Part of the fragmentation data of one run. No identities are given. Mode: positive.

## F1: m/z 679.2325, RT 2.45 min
365.1364=100.0
337.1062=42.9
366.1423=22.2
338.1060=17.8
230.0688=7.2
490.9722=7.0
367.1347=6.0
501.9512=4.8
458.9321=4.3
623.0396=4.3
630.9024=4.3
470.1112=4.1
479.1831=4.1
510.7837=4.1
534.9089=4.1
303.9952=3.9
267.0342=3.8
554.1478=3.6
600.8209=3.6
639.0892=3.6
622.0213=3.4
516.8082=3.2

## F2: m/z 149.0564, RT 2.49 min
149.0595=100.0
105.0311=15.5

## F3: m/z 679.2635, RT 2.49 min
365.1355=100.0
337.1047=83.6
366.1418=28.1
338.1153=16.7
339.1112=14.1
543.9308=7.8
272.0344=7.3
508.4299=7.3
527.4524=7.3
479.2090=6.5
505.0666=6.2
598.7484=6.0
640.9716=6.0
558.0110=5.5
457.0834=5.2
590.1263=5.2
459.9778=4.9
506.0096=4.9
592.8882=4.9
562.1842=4.7
638.8879=4.7
671.0516=4.7

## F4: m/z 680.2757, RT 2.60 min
365.1352=100.0
337.1030=63.4
366.1403=14.3
367.1474=12.1
409.0912=8.0
267.0597=7.6
533.0973=7.4
556.9258=6.1
382.8213=5.7
576.3990=5.3
677.1440=5.3
651.2480=5.1
641.7809=4.9
179.0040=4.5
407.0635=4.5
451.0886=4.5
488.8994=3.9
640.5406=3.9
278.7966=3.7
622.3099=3.7
643.2737=3.5
337.2735=3.3

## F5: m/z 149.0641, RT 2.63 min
105.0290=100.0
90.9430=27.6
132.0944=21.4

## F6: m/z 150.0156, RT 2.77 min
105.0284=100.0
132.0042=15.1
145.0050=11.8
126.9960=10.9
128.0153=9.0

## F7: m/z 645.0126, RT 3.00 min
645.0162=100.0
602.0396=54.1
433.3042=33.3
390.4464=32.3
605.1268=32.3
416.0965=31.2
315.1301=30.2
337.0882=28.1
150.0602=27.1
367.9117=27.1
341.1159=25.0
399.0493=25.0
405.0142=23.9
642.9803=23.9
524.9295=22.9
475.1184=20.8
610.2802=20.8
639.9092=20.8
376.9680=19.8
428.0892=19.8
452.0345=19.8
572.2102=19.8

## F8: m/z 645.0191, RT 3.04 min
645.0134=100.0
337.1046=36.9
424.5052=32.8
315.1190=30.3
474.9440=30.3
506.7841=26.2
415.4860=25.4
525.8373=25.4
295.0421=24.6
555.2542=24.6
417.0746=23.8
149.0386=21.3
394.4817=21.3
479.0214=21.3
267.0362=19.7
331.9102=19.7
595.8117=19.7
333.1629=18.9
399.0311=18.9
443.4987=18.9
558.9897=18.9
587.0276=18.0

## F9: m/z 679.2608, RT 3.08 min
365.1375=100.0
337.1056=68.2
366.1356=17.1
338.1087=9.3
561.9831=6.6
635.1174=5.5
531.5463=5.4
391.2178=4.5
677.1150=4.3
125.0251=4.0
373.2665=3.8
407.0515=3.8
457.9478=3.6
308.9522=3.5
574.8830=3.5
584.9888=3.5
677.1505=3.3
273.0382=2.9
339.0875=2.9
467.7596=2.8
479.8499=2.8
540.0164=2.8

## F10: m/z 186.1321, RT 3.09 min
163.1152=100.0
127.0928=39.4
145.1035=35.8
75.0228=21.5
186.1339=20.1
146.1070=11.3
181.1261=9.6
121.0766=9.1
181.9541=8.5
123.0815=8.0
117.0706=7.4
181.0090=7.2
181.0881=7.2
85.9566=6.9
107.0792=6.9
164.0578=6.6
146.9661=6.3
165.1090=6.3
79.0153=5.8
140.0673=5.8
153.0932=5.0
160.9240=4.7

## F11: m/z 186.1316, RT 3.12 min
163.1129=100.0
186.1283=47.3
181.1225=28.7
145.0992=28.1
89.0401=25.1
127.0909=17.2
95.0107=13.0
162.0048=10.1
163.9398=8.6
183.1285=8.3
79.0132=7.7
93.0341=7.7
167.0973=7.4
175.0419=7.4
180.0217=6.8
161.9652=6.5
84.9549=5.9
137.0090=5.6
139.9981=5.6
143.9713=5.3
145.9190=5.3
144.9730=5.0

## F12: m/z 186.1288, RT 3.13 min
163.1137=100.0
181.1248=45.2
145.0992=23.8
183.1302=14.7
164.1148=14.4
127.0923=10.9
143.9602=10.0
167.0754=10.0
174.9695=9.1
182.1105=9.1
89.0239=8.2
163.9387=7.6
127.0748=7.0
168.1172=6.7
119.9612=5.6
162.9987=5.6
179.1521=5.6
83.0850=5.3
170.0594=5.3
129.9584=5.0
135.0843=5.0
145.1903=4.7

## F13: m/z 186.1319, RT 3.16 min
163.1125=100.0
145.1050=32.5
186.1302=30.9
127.0929=21.1
181.1219=18.8
75.0231=7.9
142.0306=7.9
121.0701=7.0
125.0595=6.6
137.0291=6.6
164.1180=6.4
182.1490=6.0
79.0192=5.0
103.0326=5.0
107.0458=5.0
115.9987=5.0
146.1047=5.0
167.9668=5.0
99.0586=4.8
158.0119=4.8
178.9965=4.8
163.0038=4.3

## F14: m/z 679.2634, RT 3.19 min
365.1382=100.0
337.1042=57.2
366.1389=24.4
338.1090=11.6
331.1034=5.4
163.0768=5.0
367.1351=5.0
614.5627=4.7
423.4344=4.4
363.8176=4.1
372.0187=4.1
452.9294=4.1
620.0334=4.1
418.9479=3.8
417.0741=3.5
675.9833=3.4
403.9073=3.3
518.1675=3.3
589.0674=3.3
633.9584=3.3
239.0643=3.1
600.9516=3.1

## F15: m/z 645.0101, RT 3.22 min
645.0193=100.0
337.0932=79.2
365.1424=62.7
492.9539=50.8
180.1077=49.3
493.0370=44.8
515.9716=44.8
587.0946=44.8
150.0576=43.3
453.8916=43.3
517.1625=43.3
209.0238=41.8
331.9720=40.3
517.9933=40.3
491.1550=38.8
303.1650=37.3
606.0242=37.3
107.0442=35.8
257.0856=35.8
334.1070=35.8
303.0709=32.8
501.8428=32.8

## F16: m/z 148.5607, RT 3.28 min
105.0289=100.0
145.5496=26.9
132.0015=22.3
88.5048=20.0

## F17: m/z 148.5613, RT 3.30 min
105.0584=100.0
105.0279=92.7
123.9585=78.0
130.0416=63.4

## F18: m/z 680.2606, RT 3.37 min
365.1346=100.0
337.1058=43.1
366.1356=16.2
338.1145=7.4
521.9901=4.2
224.9865=3.9
235.0923=3.9
610.2679=3.9
268.0586=3.5
367.1378=3.5
622.0359=3.5
117.9972=3.3
507.3152=3.3
425.5157=3.2
621.8104=3.2
478.8275=3.1
432.8928=2.9
635.1496=2.9
348.0859=2.8
363.0162=2.8
364.0800=2.8
429.0835=2.7

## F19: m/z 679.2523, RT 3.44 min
365.1388=100.0
337.1001=64.1
366.1382=17.8
499.3868=10.9
338.1121=9.6
608.6038=8.5
415.0435=8.3
364.9251=7.8
434.9969=7.5
381.4333=7.2
584.0514=7.0
183.0349=6.2
539.0325=6.2
569.0336=6.2
232.9627=5.4
604.1641=5.4
643.0655=5.2
652.1594=5.2
516.7336=4.9
660.6332=4.9
341.0193=4.7
366.2632=4.7

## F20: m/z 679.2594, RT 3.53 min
365.1374=100.0
337.1052=50.0
366.1413=25.4
238.9780=8.5
338.0978=8.3
568.0075=7.4
397.3623=7.2
566.0878=6.4
513.1521=6.1
592.9728=5.7
392.1182=5.5
289.0984=5.3
588.4929=5.3
532.8216=5.1
617.0917=5.1
608.0090=4.9
615.0066=4.9
619.7387=4.9
597.9551=4.7
337.7520=4.4
441.1047=4.4
336.1924=4.2

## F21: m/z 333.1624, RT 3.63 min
149.0599=100.0
333.1622=13.6
265.0311=7.2
305.1695=6.6
243.9707=5.4
267.0455=5.4
308.8988=5.0
105.0400=4.8
167.9937=4.8
170.0264=4.8
265.1013=4.8
310.8889=4.3
227.1069=4.1
228.0067=4.1
211.9577=3.8
315.1198=3.6
318.9947=3.6

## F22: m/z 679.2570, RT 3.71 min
365.1361=100.0
337.1076=47.9
366.1386=23.1
338.1082=11.4
367.1458=10.3
586.9581=8.0
475.2303=7.8
337.3681=7.3
290.9143=6.7
471.0854=6.7
522.1103=6.7
484.5372=6.5
175.0247=6.2
258.9296=5.8
337.0605=5.8
425.3661=5.6
514.9665=5.2
615.0402=5.2
186.0196=5.0
446.9820=5.0
502.9097=5.0
329.9624=4.7

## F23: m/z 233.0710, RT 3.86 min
163.0724=100.0
99.9833=81.6
193.1047=55.2
191.0735=50.0
192.9428=42.1

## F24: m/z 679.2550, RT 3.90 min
365.1356=100.0
337.1081=96.1
366.1365=24.5
338.1163=12.1
373.0739=10.9
569.7943=9.1
378.7226=8.8
620.1057=8.5
115.9561=8.2
603.0259=7.9
272.8503=7.6
290.0113=7.6
337.2030=7.3
340.1092=7.3
364.0854=7.3
600.0731=7.3
209.0346=6.9
630.9984=6.9
320.9366=6.6
618.5080=6.6
367.1298=6.3
369.0568=6.3

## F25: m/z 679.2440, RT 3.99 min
365.1367=100.0
337.1055=45.7
366.1409=13.7
569.5760=6.7
338.1111=6.5
439.0501=6.3
336.1961=5.4
541.9391=5.3
283.0658=4.9
339.1122=4.7
613.8976=4.7
566.0584=4.6
583.8038=4.6
162.0198=4.2
550.1411=4.2
248.9917=4.0
300.1124=4.0
675.9025=4.0
332.1098=3.9
364.7176=3.9
392.0904=3.9
169.0277=3.7

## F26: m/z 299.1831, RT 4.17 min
299.1840=100.0
289.0353=7.9
293.1332=6.3
233.0693=5.9
116.9955=5.5
252.8545=5.3
194.9066=5.1
297.2437=5.1
203.1854=4.9
169.9904=4.7
270.1075=4.7
237.1703=4.5
241.1592=4.5
107.0807=4.3
241.1030=4.2
274.0198=4.2
105.0302=4.0
247.0864=3.6
253.1747=3.4
286.0326=3.4

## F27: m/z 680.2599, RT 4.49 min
365.1373=100.0
366.1400=34.1
337.1074=30.1
338.1197=10.2
367.1466=8.4
300.0095=6.6
133.9666=5.9
339.1544=5.6
255.0774=5.2
660.1593=5.2
218.9167=4.7
467.8300=4.5
282.9323=4.3
340.0220=3.8
546.9405=3.6
246.9647=3.4
509.2058=3.4
391.1041=3.2
507.0077=3.2
623.2598=3.2
440.8626=3.0
437.6505=2.9

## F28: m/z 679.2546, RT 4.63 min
365.1358=100.0
337.1085=76.9
366.1381=29.8
338.1123=15.1
622.0384=12.4
264.0339=12.0
418.1015=10.4
676.1597=9.0
602.9173=8.4
506.2272=8.0
404.7780=7.7
391.1101=7.4
535.0933=7.4
367.1480=7.0
677.3926=7.0
307.8657=6.7
399.0652=6.7
518.7610=6.7
559.9135=6.7
607.0035=6.7
677.4642=6.4
307.2140=6.0

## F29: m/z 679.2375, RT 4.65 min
365.1366=100.0
337.1076=90.4
338.1078=29.9
366.1484=11.3
220.8701=9.0
336.6552=8.4
379.0288=8.4
658.1668=8.4
661.0440=7.8
181.0815=7.5
447.0041=7.5
530.2266=7.5
365.1873=6.7
475.2267=6.7
399.0742=6.4
389.0823=6.1
465.1124=6.1
239.0636=5.8
624.9572=5.5
258.0206=4.9
469.1476=4.9
520.9587=4.9

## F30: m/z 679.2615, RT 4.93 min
365.1372=100.0
337.1042=47.3
366.1378=16.4
338.1083=14.0
677.4360=8.5
339.1152=5.7
367.1397=5.7
531.1348=5.7
412.3120=5.3
677.4915=5.0
285.9784=4.8
364.2838=4.8
405.0735=4.8
636.2169=4.6
420.9967=4.4
269.8970=4.2
650.0502=4.2
160.9486=3.9
257.0755=3.9
327.0400=3.9
354.2919=3.9
270.9434=3.7

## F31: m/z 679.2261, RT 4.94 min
365.1366=100.0
337.1034=55.9
366.1392=26.9
339.1161=9.5
667.9497=7.9
607.0460=6.5
245.9392=5.3
329.0328=5.3
338.1107=5.3
367.1713=4.9
347.9976=4.0
150.0549=3.6
616.9584=3.6
648.9922=3.6
366.1765=3.4
677.4359=3.4
353.2593=3.2
653.3840=3.2

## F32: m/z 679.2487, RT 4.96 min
365.1365=100.0
337.1028=58.3
366.1402=25.1
338.1060=18.4
363.1820=4.0
529.0569=3.7
579.4850=3.7
217.1380=3.6
677.4365=3.6
286.1840=3.4
623.0569=3.3
677.0650=3.3
369.1845=3.1
497.0191=3.0
367.1471=2.8
336.9847=2.7
353.2849=2.7
434.9846=2.7
253.0031=2.4
496.4752=2.4
624.0342=2.4

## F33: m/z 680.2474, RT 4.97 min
365.1354=100.0
337.1060=55.4
366.1406=25.0
338.1136=14.6
367.1391=10.9
365.2438=6.4
381.3022=5.1
624.2547=5.0
156.9856=4.8
406.0207=4.7
594.1520=4.7
382.4354=4.5
386.3501=4.3
542.0081=4.3
200.9563=4.0
347.7524=4.0
297.1856=3.7
288.8187=3.6
370.3450=3.6
376.7529=3.6
499.1499=3.6
277.1562=3.3

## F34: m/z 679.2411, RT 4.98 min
365.1381=100.0
337.1029=47.6
366.1425=25.1
338.1018=9.6
369.3737=6.0
677.4601=5.5
367.1332=5.3
309.2340=4.4
298.8474=4.1
367.1597=4.1
408.2964=3.9
543.0754=3.6
574.9388=3.6
625.0469=3.6
340.2568=3.4
600.9393=3.4
606.8817=3.4
628.0526=3.4
287.2801=3.2
335.9302=3.2
510.0681=3.2
558.3307=3.2

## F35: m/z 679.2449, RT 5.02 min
365.1392=100.0
337.1054=55.4
338.1076=27.4
366.1412=19.7
367.1310=7.9
495.2942=6.4
365.0977=6.2
517.2817=5.9
366.1862=5.1
365.0611=4.5
374.2370=4.3
637.2734=4.2
150.1281=4.0
363.2591=4.0
616.3319=4.0
247.2376=3.8
339.1017=3.8
601.2830=3.8
636.0834=3.8
506.8830=3.6
636.4186=3.6
613.2001=3.2

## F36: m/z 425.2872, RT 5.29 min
425.2867=100.0
293.1142=12.1
365.1291=9.0
227.0896=8.8
423.2781=7.3
180.9910=7.1
198.9931=7.1
241.1632=6.8
422.2227=6.8
80.9392=5.9
124.0452=5.6
389.0013=5.1
423.2005=5.1
368.7894=4.8

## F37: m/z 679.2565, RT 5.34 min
365.1360=100.0
337.1076=55.5
366.1378=29.0
338.1080=13.6
353.2924=3.9
660.9064=3.5
363.2066=3.1
505.3919=3.1
152.1300=2.8
308.9653=2.8
461.3657=2.8
504.0030=2.8
312.2970=2.6
299.0171=2.3
198.0283=2.2
383.8384=2.2
567.3174=2.2
324.1917=2.1
365.0904=2.1
367.1406=2.1
428.0408=2.1
677.2937=2.1

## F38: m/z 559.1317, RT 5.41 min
559.1315=100.0
373.1019=5.6
225.0651=3.7
357.0645=3.3
374.0994=2.5
224.0616=1.9
358.0636=1.9
223.0642=1.6
233.0893=1.6
371.1031=1.5
372.1087=1.5
299.0650=1.4
446.1548=1.4
301.0701=1.3
209.0123=1.2
285.0198=1.2
288.0168=1.2
337.1086=1.2
303.0600=1.1
535.0233=0.9
209.1193=0.9
205.0046=0.9

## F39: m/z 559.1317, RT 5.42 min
559.1329=100.0
357.0727=3.5
223.0669=2.6
355.0677=2.5
373.0997=1.9
285.0060=1.8
167.0604=1.7
266.9944=1.6
299.0716=1.4
358.0680=1.4
372.1169=1.4
375.0930=1.4
268.9906=1.4
298.0783=1.3
283.0384=1.3
316.1022=1.3
374.1027=1.1
225.0721=1.1
289.0469=1.1
372.0910=1.1
301.0562=1.1
179.1083=1.0

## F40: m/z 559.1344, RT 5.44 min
559.1338=100.0
301.0668=5.5
373.1063=3.7
557.3245=3.5
269.0103=3.3
515.0340=3.3
331.6540=2.8
337.1239=2.8
530.0427=2.7
537.3230=2.7
361.0091=2.5
383.9957=2.5
226.0428=2.2
357.0725=2.2
365.1506=2.2
374.1043=2.2
400.1410=2.2
533.3345=2.2
556.7715=2.2
302.0621=2.1
392.8719=2.1
338.1081=1.9

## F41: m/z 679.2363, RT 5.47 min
365.1377=100.0
337.1063=53.1
366.1393=21.0
338.1095=8.1
314.9214=4.1
353.2925=3.8
233.0789=3.4
588.1313=3.3
513.3727=3.1
538.5153=3.1
312.3011=2.9
226.9486=2.7
345.2051=2.7
303.0625=2.6
177.9740=2.5
537.4836=2.3
598.9482=2.3
337.0380=2.2
365.0466=2.2
562.5152=2.2
337.1608=2.1
500.3130=2.1

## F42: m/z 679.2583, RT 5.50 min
365.1365=100.0
337.1066=47.6
366.1415=14.7
495.0926=4.7
340.0994=3.7
265.0683=3.5
380.1473=3.5
602.5463=3.3
117.9573=3.0
202.9728=3.0
175.1259=2.9
392.2903=2.5
405.2612=2.5
338.1116=2.4
351.1808=2.4
508.7952=2.4
676.4948=2.4
480.3078=2.3
335.0511=2.1
367.6510=2.0
642.4295=2.0

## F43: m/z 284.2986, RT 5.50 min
284.2954=100.0
279.9052=16.0
261.8954=14.0
243.8903=7.6
253.9026=4.5
261.8594=4.5
88.0694=4.4
233.1020=4.2
243.1358=4.2
251.9096=4.2
255.1303=4.2
259.9019=4.0
205.1142=3.8
228.8640=3.8
245.1557=3.6
256.2616=3.4
235.8904=3.3

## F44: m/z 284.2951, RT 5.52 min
261.8952=100.0
279.9069=75.3
243.8842=55.6
215.8922=40.4
233.9002=40.4
263.8898=30.9
167.1078=23.0
246.9015=18.5
226.9002=17.4
141.0554=14.0
281.9057=12.9
242.1278=12.4
230.8742=11.8
244.0372=11.8
82.9413=11.2
217.8807=11.2
213.0391=10.7
216.8915=10.7
234.8987=10.7
256.8968=10.1
239.1546=9.5
244.0106=9.0

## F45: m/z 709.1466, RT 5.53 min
365.1376=100.0
709.1516=82.2
337.1050=24.0
366.1433=17.1
707.1542=14.4
573.0482=11.6
519.2434=8.6
342.7855=8.2
562.9545=7.9
585.0294=7.9
527.4089=7.5
180.9570=7.2
379.2875=7.2
253.1435=6.8
259.1449=6.8
340.1183=6.8
366.8730=6.5
426.9035=6.5
338.0886=6.2
339.1040=6.2
475.2135=6.2
483.3398=6.2

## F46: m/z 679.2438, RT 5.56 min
365.1365=100.0
337.1059=29.3
366.1384=21.7
338.1043=5.7
201.0949=4.1
197.0715=3.5
539.5281=3.5
229.0085=3.0
365.0624=2.4
608.4083=2.1
643.6210=2.1
305.1895=2.0
317.7891=1.9
333.2993=1.9
262.8936=1.8
419.0378=1.8
474.1815=1.8
526.8679=1.8
307.2224=1.7
339.1048=1.7
476.1925=1.6

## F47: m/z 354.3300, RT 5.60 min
331.3029=100.0
332.3101=36.2
313.2904=32.8
314.3003=20.5
117.0728=16.4
334.2827=16.4
201.1283=12.7
147.0828=12.3
295.2837=12.3
349.3302=12.3
132.9937=11.9
224.1105=11.2
118.0713=10.5
283.2324=10.1
115.9668=9.3
163.1125=9.3
113.1267=9.0
131.0826=9.0
352.1747=8.6
95.0136=8.2
296.2810=8.2
85.0397=7.8

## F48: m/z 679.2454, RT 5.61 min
365.1367=100.0
337.1071=37.7
366.1379=34.1
338.1075=13.1
434.1591=2.9
357.1205=2.7
365.1971=2.5
441.3063=2.5
508.4648=2.5
406.3048=2.4
366.0628=2.3
411.3280=2.3
537.6442=2.3
441.2403=2.1
351.7294=2.0
650.6576=1.9
335.1536=1.8
354.2849=1.8
576.0915=1.8
200.9610=1.7
638.8721=1.7
287.1664=1.6

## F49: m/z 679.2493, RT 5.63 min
365.1375=100.0
337.1072=56.7
366.1412=29.2
338.1093=20.4
365.0842=5.3
186.1153=3.8
353.2846=3.6
223.1470=3.3
309.1674=3.0
339.1169=2.8
190.9036=2.7
242.8649=2.7
424.3183=2.7
583.1434=2.3
636.8035=2.3
363.2051=2.2
498.9448=2.1
584.0456=1.9
676.3828=1.8
494.7034=1.7
644.5788=1.7

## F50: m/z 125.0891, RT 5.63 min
115.9614=100.0
97.0709=32.1

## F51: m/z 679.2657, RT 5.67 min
365.1382=100.0
337.1081=54.1
366.1406=36.7
338.1067=6.6
660.3425=5.2
365.3868=4.9
249.1494=4.0
570.5714=3.8
298.2712=3.7
243.1331=3.6
367.1521=3.3
547.1192=2.9
299.0323=2.8
399.1982=2.8
169.9702=2.7
319.1880=2.7
548.9786=2.7
293.2117=2.6
677.3807=2.6
251.1252=2.5
257.9172=2.5
636.9029=2.5

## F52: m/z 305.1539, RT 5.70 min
135.0456=100.0
131.0010=93.3
281.8812=93.3
262.2518=86.7
303.1467=73.4
245.8935=70.0
221.8783=66.7
303.0844=66.7
267.0316=63.3
277.9047=63.3
262.0162=56.7
273.8953=56.7
295.0382=56.7
278.9963=53.3

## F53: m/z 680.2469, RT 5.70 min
365.1364=100.0
337.1047=70.1
366.1396=29.0
338.1084=11.5
339.1117=4.1
367.1404=3.6
343.1119=3.5
623.3817=2.9
197.1990=2.7
422.9894=2.6
516.4334=2.6
368.1507=2.5
533.3586=2.5
467.0751=2.4
334.9512=2.1
204.0135=2.0
391.1943=2.0
479.0432=2.0
366.7250=1.9
163.1080=1.8
290.8269=1.8
368.7895=1.8

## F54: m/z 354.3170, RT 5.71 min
331.3051=100.0
354.3187=71.6
332.3047=47.9
131.0889=14.5
313.3058=14.2
117.0695=10.8
135.0787=10.8
349.3180=9.5
350.3237=7.9
113.0745=6.8
127.1014=6.8
181.1909=6.8
201.1875=6.8
233.1968=6.6
111.0499=6.3
95.0104=6.1
329.3012=6.1
139.1467=5.5
295.2913=5.5
333.3078=5.5
351.8398=5.5
115.0497=5.3

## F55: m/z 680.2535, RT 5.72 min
365.1386=100.0
337.1047=51.7
366.1398=14.5
338.1075=5.4
367.1295=4.4
243.1044=2.8
365.9891=2.4
257.1710=2.3
175.1310=2.0
623.2874=2.0
257.0919=1.9
294.1718=1.9
353.2966=1.9
224.0649=1.7
339.1022=1.7
561.7543=1.7
677.3441=1.7
421.2310=1.7
555.2735=1.7
275.1476=1.6
300.0565=1.6
348.6915=1.6

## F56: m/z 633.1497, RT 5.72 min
633.1516=100.0
373.1032=7.3
372.0981=4.6
356.0699=3.2
357.0716=3.2
355.0751=2.9
225.0658=2.3
447.1252=2.3
371.0976=1.9
446.1192=1.9
224.0656=1.7
343.0186=1.6
299.0681=1.3
227.0449=1.3
286.0129=1.3
359.0421=1.2
505.1050=1.2
223.0562=1.2
298.0844=1.1
448.1248=1.1
358.0772=1.1
375.1056=1.1

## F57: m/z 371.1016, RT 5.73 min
355.0703=100.0
285.0066=68.5
356.0726=62.9
266.9992=37.0
286.0132=21.4
339.0400=10.6
303.0231=8.7
245.0388=8.5
267.9924=8.5
268.9904=8.5
267.0920=8.2
299.0677=8.2
331.3049=8.2
352.2759=7.9
354.3377=7.9
368.2571=7.7
163.1107=7.1
281.0391=7.1
284.0277=6.9
304.0294=6.9
369.3045=6.3
209.0824=6.1

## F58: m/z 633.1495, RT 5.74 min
633.1502=100.0
373.1024=8.1
223.0690=6.9
357.0703=6.7
356.0763=4.5
224.0610=3.9
447.1182=3.9
371.1001=3.6
300.0679=3.1
299.0617=2.9
372.1061=2.8
285.0087=2.3
631.4485=2.2
301.0616=2.1
286.0119=2.1
269.9877=2.0
360.0571=1.9
97.0035=1.7
287.0008=1.7
355.0703=1.6
414.8721=1.6
337.1028=1.5

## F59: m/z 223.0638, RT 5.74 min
223.0636=100.0
200.9730=43.9
153.9584=28.5
182.9612=24.3
207.0291=15.0
141.9321=13.5
179.0836=11.7
155.9733=9.3
204.1450=8.9
177.9410=7.5

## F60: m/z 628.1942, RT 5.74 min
371.1046=100.0
355.0697=82.5
223.0624=56.4
297.0821=40.2
373.0978=34.0
372.1042=29.6
429.0863=25.9
356.0750=24.1
299.0665=23.2
285.0113=19.4
445.1341=18.7
359.0255=17.2
625.0190=15.3
357.0634=14.3
225.0405=12.6
446.1176=12.6
281.0520=10.9
626.0435=10.8
298.0833=10.6
360.0378=9.8
431.0891=9.2
300.0668=7.9

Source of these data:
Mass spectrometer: maXis
Study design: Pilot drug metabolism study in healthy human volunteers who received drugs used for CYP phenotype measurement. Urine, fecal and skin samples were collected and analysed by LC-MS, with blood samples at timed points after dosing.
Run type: blank
Data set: DrugMetabolism
MassIVE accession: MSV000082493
